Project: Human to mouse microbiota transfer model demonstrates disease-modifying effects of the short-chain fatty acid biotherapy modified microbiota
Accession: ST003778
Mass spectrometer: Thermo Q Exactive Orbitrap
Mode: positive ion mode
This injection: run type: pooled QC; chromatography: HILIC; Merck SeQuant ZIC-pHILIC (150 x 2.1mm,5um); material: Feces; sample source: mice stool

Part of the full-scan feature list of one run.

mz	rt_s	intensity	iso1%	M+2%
424.1607	457	1.1e6	-	-
436.1604	457	1.0e6	-	-
425.1929	457	5.5e6	-	-
541.2671	457	4.4e6	-	-
337.1757	457	3.0e6	-	-
556.2990	457	3.0e6	33	-
351.1549	457	2.9e6	-	-
332.1838	457	2.8e6	-	-
542.2714	457	2.7e6	-	-
264.1230	457	2.3e6	-	-
276.1231	457	2.3e6	-	-
359.2300	457	2.2e6	-	-
273.1230	457	2.0e6	-	-
318.3009	457	2.0e6	-	-
200.1401	457	1.9e6	-	-
330.1543	457	1.7e6	-	-
343.1292	457	1.6e6	-	-
444.2141	457	1.6e6	-	-
330.2037	457	1.5e6	-	-
466.2909	457	1.5e6	-	-
389.1706	457	1.5e6	-	-
192.1026	457	1.4e6	-	-
320.1127	457	1.3e6	-	-
431.1824	457	1.2e6	-	-
394.1501	457	1.2e6	-	-
443.1617	458	3.9e6	-	-
216.1237	458	3.5e6	-	-
300.1434	458	3.2e6	-	-
549.2924	458	3.2e6	44	-
329.1144	458	3.0e6	-	-
347.1607	458	2.1e6	-	-
260.2591	458	1.7e6	-	-
429.1459	458	1.5e6	-	-
258.0797	458	1.5e6	-	-
274.1769	458	1.5e6	-	-
216.1027	458	1.5e6	-	-
360.2746	458	1.4e6	-	-
435.1775	458	1.4e6	-	-
423.1783	458	1.3e6	-	-
345.2137	458	1.2e6	-	-
305.1500	458	1.1e6	-	-
325.1384	459	5.1e6	-	-
377.1928	459	5.0e6	-	-
327.1544	459	4.3e6	-	-
341.1704	459	3.5e6	-	-
174.1131	459	3.2e6	-	-
186.1132	459	2.9e6	-	-
313.1189	459	2.9e6	-	-
261.1238	459	1.7e6	-	-
452.2412	459	1.7e6	-	-
337.1400	459	1.7e6	-	-
300.1927	459	1.4e6	-	-
193.1230	460	5.8e6	-	-
258.1343	460	5.4e6	-	-
248.0925	460	4.9e6	-	-
301.1037	460	2.8e6	-	-
118.0865	460	2.7e6	-	-
278.1018	460	2.5e6	-	-
322.1272	460	2.3e6	-	-
228.0695	460	2.0e6	-	-
248.1035	460	1.9e6	-	-
269.1753	460	1.8e6	-	-
395.0981	460	1.2e6	-	-
272.0637	460	1.1e6	-	-
228.1600	460	1.1e6	-	-
253.1804	461	5.8e6	-	-
252.1235	461	3.8e6	-	-
222.0769	461	3.7e6	-	-
658.1984	461	3.5e6	32	-
367.1498	461	3.3e6	-	-
235.1698	461	3.2e6	-	-
276.1082	461	3.1e6	-	-
156.0660	461	2.8e6	-	-
263.1037	461	2.6e6	-	-
271.1907	461	2.1e6	-	-
364.2233	461	2.0e6	-	-
264.1087	461	1.7e6	-	-
223.1698	461	1.7e6	-	-
200.1289	461	1.5e6	-	-
409.1654	461	1.4e6	-	-
297.1579	461	1.4e6	-	-
397.1626	461	1.1e6	-	-
196.0616	461	1.0e6	-	-
247.1295	461	1.0e6	-	-
269.0662	462	4.7e6	-	-
298.1277	462	3.5e6	-	-
284.1262	462	3.4e6	-	-
415.1292	462	3.0e6	-	-
230.1393	462	2.9e6	-	-
295.0796	462	2.1e6	-	-
331.1507	462	1.9e6	-	-
279.0979	462	1.4e6	-	-
329.1710	462	1.3e6	-	-
348.1646	462	1.2e6	-	-
299.1728	462	1.1e6	-	-
270.1336	463	3.9e6	-	-
142.0979	463	3.6e6	-	-
370.1492	463	2.8e6	-	-
248.1497	463	2.7e6	-	-
339.1071	463	2.1e6	-	-
278.1137	463	1.6e6	-	-
344.1699	463	1.6e6	-	-
385.2129	463	1.5e6	-	-
319.2021	463	1.4e6	-	-
195.1135	463	1.3e6	-	-
301.1401	463	1.3e6	-	-
408.3114	464	4.7e6	32	-
98.0602	464	3.6e6	-	-
162.0766	464	2.3e6	-	-
266.1025	465	4.3e6	-	-
290.1026	465	2.4e6	-	-
335.1605	465	2.2e6	-	-
373.2742	465	1.9e6	-	-
287.0555	465	1.3e6	-	-
240.0985	465	1.3e6	-	-
149.0714	465	1.2e6	-	-
201.0765	465	1.2e6	-	-
355.2635	465	1.1e6	-	-
179.0708	465	1.1e6	-	-
99.0442	465	1.0e6	-	-
255.1342	466	3.9e6	-	-
255.0868	466	2.4e6	-	-
365.1443	466	2.0e6	-	-
223.0915	466	2.0e6	-	-
369.1775	466	1.6e6	-	-
195.0659	466	1.4e6	-	-
108.0446	466	1.4e6	-	-
281.0930	466	1.3e6	-	-
197.1011	466	1.3e6	-	-
162.0555	466	1.0e6	-	-
152.0710	467	3.2e6	-	-
231.1342	467	2.7e6	-	-
282.1461	467	1.4e6	-	-
146.0275	467	1.4e6	-	-
412.1616	467	1.3e6	-	-
241.1284	467	1.1e6	-	-
125.0713	467	1.1e6	-	-
507.2828	467	2.8e6	-	-
224.1128	467	1.5e6	-	-
383.2184	467	1.2e6	-	-
345.1119	468	1.8e6	-	-
395.2027	468	1.2e6	-	-
318.1173	468	1.1e6	-	-
493.1418	469	2.2e6	-	-
405.1662	469	1.4e6	-	-
327.1046	469	1.3e6	-	-
394.1980	469	1.3e6	-	-
406.1708	469	1.1e6	-	-
437.1928	469	1.1e6	-	-
311.1606	470	5.7e6	-	-
628.1876	470	2.2e6	-	-
226.1299	470	1.1e6	-	-
184.0974	471	3.9e6	-	-
302.1228	471	3.1e6	-	-
233.1027	471	2.7e6	-	-
452.1658	471	2.0e6	-	-
267.0978	471	1.9e6	-	-
280.1545	471	1.1e6	-	-
166.0868	472	5.6e6	-	-
288.1443	472	4.9e6	-	-
316.1905	472	3.3e6	-	-
239.1030	472	3.2e6	-	-
260.0922	472	2.7e6	-	-
210.0878	472	1.7e6	-	-
180.1024	472	1.5e6	-	-
230.1586	472	1.2e6	-	-
359.1816	472	1.2e6	-	-
294.1328	473	4.7e6	-	-
198.0877	473	3.7e6	-	-
227.1281	473	1.2e6	-	-
361.1394	473	1.0e6	-	-
234.0879	474	2.9e6	-	-
333.1575	474	2.6e6	-	-
190.0867	474	1.9e6	-	-
352.1704	474	1.1e6	-	-
250.0941	474	1.1e6	-	-
277.1185	474	1.0e6	-	-
315.1549	475	2.0e6	-	-
235.0604	475	1.6e6	-	-
368.1475	475	1.4e6	-	-
237.0983	475	1.3e6	-	-
240.0871	476	3.6e6	-	-
269.1625	476	3.3e6	-	-
214.0713	476	2.9e6	-	-
346.1494	476	2.3e6	-	-
120.0559	476	1.9e6	-	-
342.1187	476	1.9e6	-	-
227.0926	476	1.7e6	-	-
223.0606	476	1.4e6	-	-
134.0815	476	1.2e6	-	-
173.0925	477	2.0e6	-	-
280.1400	477	1.9e6	-	-
208.1338	477	1.0e6	-	-
128.0709	477	3.0e6	-	-
194.1181	477	2.9e6	-	-
300.1068	477	1.9e6	-	-
324.1080	477	1.6e6	-	-
556.1557	477	1.6e6	-	-
276.0891	477	1.4e6	-	-
159.0769	477	1.1e6	-	-
224.0594	478	4.7e6	-	-
293.0638	478	4.5e6	-	-
213.0875	478	4.3e6	16	-
190.1444	478	3.3e6	-	-
335.1361	478	1.5e6	-	-
234.0435	478	1.5e6	-	-
456.1204	478	1.3e6	-	-
254.1238	478	1.2e6	-	-
432.1506	478	1.1e6	-	-
195.0768	478	1.1e6	-	-
263.1140	478	1.0e6	-	-
238.1443	479	3.8e6	-	-
124.0303	479	1.1e6	-	-
301.0860	480	1.9e6	-	-
220.1086	480	1.4e6	-	-
399.1874	480	1.4e6	-	-
111.0441	481	4.9e6	-	-
210.0767	481	4.3e6	-	-
318.0975	481	3.8e6	-	-
268.1042	481	2.9e6	-	-
245.1025	481	2.2e6	-	-
169.0765	481	1.6e6	-	-
331.1984	481	1.6e6	-	-
330.1007	481	1.4e6	-	-
115.0504	481	1.3e6	-	-
183.0770	481	1.3e6	-	-
291.1343	481	1.3e6	-	-
400.1600	481	1.2e6	-	-
167.0820	481	1.1e6	-	-
189.0876	482	4.2e6	-	-
128.0495	482	3.7e6	-	-
228.1075	482	2.9e6	-	-
192.0849	482	2.6e6	-	-
217.0712	482	1.8e6	-	-
318.1550	482	1.8e6	-	-
408.2137	482	1.4e6	-	-
245.1501	482	1.1e6	-	-
617.4072	483	1.9e6	-	-
211.1190	483	1.8e6	-	-
118.0653	483	1.4e6	-	-
341.1352	483	1.2e6	-	-
223.1083	484	5.0e6	-	-
295.1655	484	4.2e6	-	-
265.1184	484	2.9e6	-	-
221.0951	484	2.6e6	-	-
236.1285	484	1.9e6	-	-
132.0446	484	1.4e6	-	-
484.1225	484	1.2e6	-	-
283.0795	484	1.1e6	-	-
296.1344	484	1.0e6	-	-
164.1074	485	2.4e6	-	-
440.1452	485	1.5e6	-	-
191.1113	485	1.4e6	-	-
405.1062	485	1.4e6	-	-
246.1340	486	5.4e6	-	-
130.0866	486	1.3e6	-	-
357.1660	486	1.1e6	-	-
148.0971	486	1.0e6	-	-
373.1734	486	1.0e6	-	-
418.1614	487	4.0e6	-	-
360.1916	487	1.0e6	-	-
397.1619	487	1.0e6	-	-
228.1235	487	4.4e6	-	-
306.1553	487	1.8e6	-	-
220.1373	487	1.5e6	-	-
320.1824	487	1.3e6	-	-
246.0874	487	1.2e6	-	-
150.0553	487	1.1e6	-	-
345.1658	487	1.1e6	-	-
118.0865	487	1.1e6	-	-
141.0662	487	1.0e6	-	-
377.1712	488	5.6e6	-	-
290.1718	488	2.0e6	-	-
346.1773	488	1.7e6	-	-
343.1605	488	1.7e6	-	-
388.1602	488	1.7e6	-	-
286.1767	488	1.6e6	-	-
192.0371	488	1.6e6	-	-
190.1272	488	1.4e6	-	-
261.1644	488	1.1e6	-	-
168.0660	489	3.4e6	-	-
280.1289	489	1.4e6	-	-
257.1018	489	1.4e6	-	-
302.1368	489	1.2e6	-	-
150.0917	490	5.6e6	-	-
232.1547	490	1.8e6	-	-
386.1445	490	1.5e6	-	-
226.0715	491	5.1e6	-	-
377.1458	491	3.6e6	-	-
378.1743	491	1.8e6	-	-
264.0862	491	1.7e6	-	-
407.2658	491	1.6e6	-	-
372.1652	491	1.2e6	-	-
578.3306	491	1.2e6	-	-
377.1931	491	1.1e6	-	-
313.1189	492	4.4e6	-	-
155.0819	492	4.1e6	-	-
239.1140	492	3.3e6	-	-
228.1348	492	2.7e6	-	-
259.0751	492	2.0e6	-	-
304.1656	492	1.7e6	-	-
187.0720	492	1.2e6	-	-
334.1293	492	1.2e6	-	-
168.1024	492	1.1e6	-	-
305.1245	492	1.1e6	-	-
441.1873	493	2.1e6	-	-
254.1141	493	1.8e6	-	-
260.0783	493	1.5e6	-	-
241.1183	494	4.4e6	-	-
228.0984	494	4.2e6	-	-
213.1075	494	2.4e6	-	-
171.0850	494	1.6e6	-	-
322.2132	494	1.5e6	-	-
209.1290	494	1.1e6	-	-
269.1492	495	4.5e6	-	-
224.1399	495	4.3e6	-	-
351.1550	495	2.0e6	-	-
298.1473	495	1.8e6	-	-
222.0985	495	1.7e6	-	-
133.0321	495	1.4e6	-	-
243.1068	495	1.1e6	-	-
287.0703	496	1.7e6	-	-
335.1737	496	1.7e6	-	-
220.0978	496	1.6e6	-	-
423.1772	496	1.3e6	-	-
259.1658	496	1.8e6	-	-
258.0799	496	1.1e6	-	-
115.0868	497	1.9e6	-	-
263.1395	497	1.9e6	-	-
247.1085	497	1.3e6	-	-
352.1994	498	4.1e6	23	-
322.1767	498	3.2e6	-	-
264.1453	498	1.8e6	-	-
375.1748	498	1.4e6	-	-
301.1765	499	1.3e6	-	-
307.2021	499	1.3e6	-	-
318.1176	499	1.2e6	-	-
159.0657	499	1.1e6	-	-
295.1507	499	1.1e6	-	-
159.0849	500	1.4e6	-	-
217.1081	500	1.0e6	-	-
311.1033	501	5.3e6	-	-
218.0930	501	1.8e6	-	-
145.0863	501	1.5e6	-	-
294.1190	501	1.4e6	-	-
316.1529	501	1.4e6	-	-
367.1864	501	1.3e6	-	-
200.1035	502	2.6e6	-	-
319.2022	502	1.8e6	-	-
373.2335	502	1.7e6	-	-
181.1075	502	1.5e6	-	-
354.2139	502	1.3e6	-	-
282.1330	503	3.5e6	-	-
284.1118	503	3.4e6	-	-
182.1181	503	1.8e6	-	-
187.0607	503	1.5e6	-	-
380.1926	503	1.3e6	-	-
204.0666	503	1.1e6	-	-
276.1448	504	3.2e6	-	-
278.1605	504	1.6e6	-	-
268.1542	504	1.6e6	-	-
274.1407	504	1.4e6	-	-
286.1610	504	1.3e6	-	-
217.1188	505	3.1e6	-	-
178.1070	505	2.5e6	-	-
401.2876	505	1.6e6	-	-
209.0562	505	1.3e6	-	-
306.0979	505	1.0e6	-	-
157.0864	506	1.4e6	-	-
238.0827	506	2.3e6	-	-
169.0613	506	1.4e6	-	-
598.1773	506	1.3e6	-	-
505.2957	506	1.1e6	-	-
141.1138	507	1.1e6	-	-
433.1342	507	1.1e6	-	-
252.0870	508	4.8e6	-	-
401.1158	508	4.2e6	-	-
271.0998	508	1.6e6	-	-
256.0645	508	1.3e6	-	-
144.9825	508	1.3e6	-	-
152.0346	508	1.3e6	-	-
131.0706	508	1.1e6	-	-
184.0974	509	3.7e6	-	-
226.0828	509	2.9e6	-	-
324.1585	509	2.3e6	-	-
337.1542	509	1.6e6	-	-
319.1499	509	1.5e6	-	-
357.1657	509	1.5e6	-	-
201.1240	509	1.1e6	-	-
243.0869	510	5.3e6	-	-
282.1198	510	1.5e6	-	-
367.1519	510	1.2e6	-	-
205.0979	510	1.1e6	-	-
272.0857	510	1.1e6	-	-
152.0710	511	4.6e6	-	-
129.0549	511	1.3e6	-	-
305.1247	511	1.1e6	-	-
292.1179	512	3.8e6	-	-
320.1331	512	3.1e6	-	-
289.1398	512	2.3e6	-	-
